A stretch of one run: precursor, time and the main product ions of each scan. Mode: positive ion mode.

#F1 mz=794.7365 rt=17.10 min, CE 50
mass/charge,intensity
239.725,1.00
110.071,0.88
404.310,0.86
659.683,0.86
84.080,0.85
404.246,0.83

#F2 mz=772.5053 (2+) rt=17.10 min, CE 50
mass/charge,intensity
228.421,1.00
925.895,0.83
188.797,0.80
680.391,0.77
349.868,0.74

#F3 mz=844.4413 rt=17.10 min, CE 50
mass/charge,intensity
768.447,1.00
654.367,0.96
765.377,0.91
736.387,0.84
767.443,0.81
769.398,0.81
402.248,0.75

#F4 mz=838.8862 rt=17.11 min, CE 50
mass/charge,intensity
110.071,1.00
120.081,0.63
233.522,0.36
129.103,0.34
99.260,0.33
90.424,0.33
131.678,0.33
238.506,0.32

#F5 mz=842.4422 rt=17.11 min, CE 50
mass/charge,intensity
654.362,1.00
767.444,0.67
553.307,0.64
812.465,0.51
422.638,0.39

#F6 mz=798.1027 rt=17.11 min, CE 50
mass/charge,intensity
787.180,1.00
654.370,0.89
459.090,0.64

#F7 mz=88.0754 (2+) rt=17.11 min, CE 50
mass/charge,intensity
88.076,1.00
70.065,0.46
43.018,0.20
44.049,0.14
80.578,0.14
150.369,0.13
99.210,0.12
81.602,0.12
73.890,0.12
61.942,0.11

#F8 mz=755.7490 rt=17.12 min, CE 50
mass/charge,intensity
86.097,1.00
224.812,0.78
203.975,0.75
565.014,0.73
104.126,0.69
374.053,0.68

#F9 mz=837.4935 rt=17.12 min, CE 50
mass/charge,intensity
110.072,1.00
228.433,0.46
405.901,0.36
216.361,0.33
102.634,0.32
279.521,0.28

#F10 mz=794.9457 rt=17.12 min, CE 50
mass/charge,intensity
110.071,1.00
634.146,0.89
262.194,0.81
436.423,0.74
458.838,0.74
114.860,0.73

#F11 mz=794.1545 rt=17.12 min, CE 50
mass/charge,intensity
470.120,1.00
441.007,0.95
134.993,0.94
273.734,0.92
114.955,0.90

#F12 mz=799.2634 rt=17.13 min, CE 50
mass/charge,intensity
654.363,1.00
767.438,0.88
772.421,0.78
687.412,0.70

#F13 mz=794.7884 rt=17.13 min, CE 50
mass/charge,intensity
110.071,1.00
602.222,0.76
713.033,0.68
498.171,0.67
191.058,0.66
594.985,0.66
318.765,0.63

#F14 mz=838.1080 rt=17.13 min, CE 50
mass/charge,intensity
664.525,1.00

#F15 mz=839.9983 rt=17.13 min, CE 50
mass/charge,intensity
807.365,1.00

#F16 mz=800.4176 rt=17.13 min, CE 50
mass/charge,intensity
832.450,1.00
1038.829,0.86

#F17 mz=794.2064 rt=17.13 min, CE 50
mass/charge,intensity
345.027,1.00
420.361,0.96
208.816,0.84

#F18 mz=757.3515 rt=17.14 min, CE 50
mass/charge,intensity
654.363,1.00
467.187,0.67
538.229,0.50
553.306,0.49
554.305,0.42

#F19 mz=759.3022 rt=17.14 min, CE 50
mass/charge,intensity
741.278,1.00
463.242,0.91

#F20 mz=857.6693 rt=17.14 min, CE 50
mass/charge,intensity
558.638,1.00
854.015,0.97

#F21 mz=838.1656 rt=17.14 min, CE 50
mass/charge,intensity
110.071,1.00
228.420,0.77
120.081,0.63
244.288,0.61
234.602,0.59
90.419,0.59

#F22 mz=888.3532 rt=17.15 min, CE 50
mass/charge,intensity
110.071,1.00
129.103,0.56
120.081,0.42
355.193,0.29
136.076,0.28

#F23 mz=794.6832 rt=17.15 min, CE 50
mass/charge,intensity
426.154,1.00
637.694,0.92

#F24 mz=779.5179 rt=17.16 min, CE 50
mass/charge,intensity
661.406,1.00

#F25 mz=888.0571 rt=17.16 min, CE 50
mass/charge,intensity
503.623,1.00
554.024,1.00

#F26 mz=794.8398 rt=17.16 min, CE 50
mass/charge,intensity
480.766,1.00
110.071,0.87
206.904,0.87
348.804,0.83
182.791,0.82
153.149,0.69

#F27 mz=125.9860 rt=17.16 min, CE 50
mass/charge,intensity
108.044,1.00
107.670,0.78
89.358,0.70
44.021,0.60

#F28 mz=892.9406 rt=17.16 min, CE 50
mass/charge,intensity
654.358,1.00
767.438,0.70
671.353,0.48
779.458,0.45
482.163,0.42

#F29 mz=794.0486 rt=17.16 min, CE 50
mass/charge,intensity
110.071,1.00
560.872,0.95
386.858,0.92
86.097,0.79
552.450,0.75
548.852,0.71
329.874,0.70

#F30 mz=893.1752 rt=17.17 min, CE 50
mass/charge,intensity
655.363,1.00
654.361,0.95
691.383,0.61
621.347,0.57
661.353,0.51

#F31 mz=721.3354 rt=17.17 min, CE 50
mass/charge,intensity
654.370,1.00
433.305,0.77

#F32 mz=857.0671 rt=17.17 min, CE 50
mass/charge,intensity
538.140,1.00
666.567,0.90

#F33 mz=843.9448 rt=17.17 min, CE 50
mass/charge,intensity
654.361,1.00
772.433,0.91
767.442,0.91
655.360,0.84
836.667,0.78
597.299,0.71
637.333,0.70
523.084,0.69
553.304,0.67
615.826,0.64

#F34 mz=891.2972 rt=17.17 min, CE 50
mass/charge,intensity
654.355,1.00
767.443,0.85
655.362,0.56
553.309,0.39
524.250,0.38
772.926,0.37
866.504,0.37
768.448,0.36
538.224,0.34
820.484,0.33
441.193,0.33
467.185,0.32
637.332,0.30
750.442,0.29
400.162,0.28
867.514,0.27
749.439,0.25
795.416,0.25
813.425,0.25
466.280,0.25
554.288,0.25
831.456,0.24
775.437,0.24
772.429,0.23
693.376,0.23
497.212,0.23
484.285,0.21
536.280,0.20

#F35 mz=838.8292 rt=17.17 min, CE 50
mass/charge,intensity
110.071,1.00
129.102,0.42
110.062,0.27
133.032,0.24

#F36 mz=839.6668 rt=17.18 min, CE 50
mass/charge,intensity
110.072,1.00
120.081,0.60
129.102,0.19
131.140,0.17

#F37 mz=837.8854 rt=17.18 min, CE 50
mass/charge,intensity
110.071,1.00
95.311,0.36
390.548,0.36
139.814,0.34
340.291,0.34
119.831,0.32

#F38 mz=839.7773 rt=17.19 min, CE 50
mass/charge,intensity
110.071,1.00
120.081,0.38
129.103,0.28
550.424,0.11

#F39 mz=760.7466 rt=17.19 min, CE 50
mass/charge,intensity
559.352,1.00

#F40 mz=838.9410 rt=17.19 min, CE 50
mass/charge,intensity
110.071,1.00
120.081,0.56
129.103,0.28
119.048,0.25
361.946,0.22

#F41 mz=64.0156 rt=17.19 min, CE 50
mass/charge,intensity
46.354,1.00
52.171,1.00
50.124,0.76
54.734,0.68
41.720,0.67

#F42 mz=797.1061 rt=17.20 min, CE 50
mass/charge,intensity
767.445,1.00
654.358,0.99
553.310,0.63
655.363,0.56
467.189,0.54
637.329,0.43
772.423,0.42
768.441,0.41
524.247,0.40
656.367,0.38
750.425,0.34
693.386,0.33
749.443,0.33
538.227,0.28
791.404,0.26
772.934,0.25
636.848,0.25
449.254,0.24
400.162,0.24
466.279,0.24
445.210,0.23
621.349,0.23
713.402,0.21
671.369,0.21

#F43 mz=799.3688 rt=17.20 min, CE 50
mass/charge,intensity
654.363,1.00
767.446,0.97
772.411,0.72
553.305,0.57
420.044,0.48

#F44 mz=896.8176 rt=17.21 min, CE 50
mass/charge,intensity
767.438,1.00

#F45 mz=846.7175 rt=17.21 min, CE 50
mass/charge,intensity
654.358,1.00

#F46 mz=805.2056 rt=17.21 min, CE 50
mass/charge,intensity
2689.051,1.00
3736.145,0.89
1859.912,0.75

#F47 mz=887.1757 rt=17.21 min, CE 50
mass/charge,intensity
583.185,1.00
849.099,0.93
829.764,0.91
466.817,0.89
534.706,0.87
553.643,0.84
526.133,0.84
567.698,0.82
513.943,0.80
721.947,0.79
443.456,0.77
412.981,0.77
769.160,0.77
766.470,0.77
501.808,0.75
677.968,0.75
643.594,0.74
583.061,0.74
453.022,0.74

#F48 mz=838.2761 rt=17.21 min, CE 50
mass/charge,intensity
110.071,1.00
816.633,0.46
414.021,0.37
288.071,0.36

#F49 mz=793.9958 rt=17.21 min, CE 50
mass/charge,intensity
93.979,1.00
189.836,0.88
116.792,0.87
91.352,0.86
99.067,0.77

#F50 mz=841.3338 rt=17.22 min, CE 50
mass/charge,intensity
654.357,1.00
767.443,0.92
553.309,0.57
768.446,0.52
637.333,0.40
467.190,0.39
656.369,0.34
820.486,0.34
749.443,0.34
538.228,0.31
655.360,0.30
466.277,0.28
813.420,0.26
772.423,0.25
750.434,0.22
822.395,0.21
554.295,0.21
497.212,0.21
400.162,0.20
524.248,0.20
445.208,0.20
412.221,0.19
621.348,0.19
693.385,0.18
821.481,0.18
546.258,0.18
476.261,0.18

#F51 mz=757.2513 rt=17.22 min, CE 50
mass/charge,intensity
654.359,1.00
749.451,0.57
467.190,0.56
755.050,0.53
755.603,0.51
527.800,0.50
753.815,0.48
708.369,0.46
466.282,0.41
746.381,0.40
549.285,0.34
714.380,0.33

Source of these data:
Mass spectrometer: Thermo Orbitrap Exploris 240
Run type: pooled QC
This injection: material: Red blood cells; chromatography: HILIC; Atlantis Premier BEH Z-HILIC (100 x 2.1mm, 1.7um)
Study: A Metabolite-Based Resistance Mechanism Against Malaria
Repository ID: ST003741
